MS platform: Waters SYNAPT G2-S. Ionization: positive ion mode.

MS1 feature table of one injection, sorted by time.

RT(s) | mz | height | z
589 | 119.014 | 6.7e2 | -
589 | 336.991 | 5.1e2 | -
589 | 515.518 | 4.2e2 | -
589 | 486.485 | 3.9e2 | -
590 | 832.206 | 6.9e2 | -
590 | 214.248 | 4.0e2 | -
590 | 133.029 | 7.7e2 | -
590 | 907.227 | 4.2e2 | -
590 | 147.044 | 4.5e2 | -
591 | 427.067 | 6.9e2 | -
591 | 908.215 | 5.3e2 | -
591 | 278.711 | 3.7e2 | -
591 | 362.360 | 3.6e2 | -
591 | 486.481 | 4.1e2 | -
591 | 237.060 | 3.7e2 | -
591 | 119.014 | 7.2e2 | -
591 | 219.008 | 4.5e2 | -
592 | 237.052 | 8.3e2 | -
592 | 906.214 | 7.0e2 | -
592 | 217.043 | 4.3e2 | -
592 | 685.179 | 5.5e2 | -
592 | 463.086 | 3.6e2 | -
592 | 455.099 | 7.9e2 | -
592 | 611.157 | 3.9e2 | -
593 | 409.049 | 4.7e2 | -
593 | 514.513 | 6.5e2 | -
593 | 875.227 | 3.9e2 | -
593 | 686.170 | 6.8e2 | -
593 | 104.999 | 6.2e2 | -
593 | 284.322 | 4.3e2 | -
593 | 427.291 | 3.9e2 | 1
593 | 182.185 | 3.9e2 | -
593 | 313.025 | 4.3e2 | -
593 | 873.227 | 4.2e2 | -
593 | 71.049 | 6.5e2 | -
594 | 471.071 | 5.7e2 | -
594 | 336.992 | 4.7e2 | -
594 | 948.240 | 3.9e2 | -
594 | 265.039 | 3.8e2 | -
598 | 427.066 | 8.3e2 | -
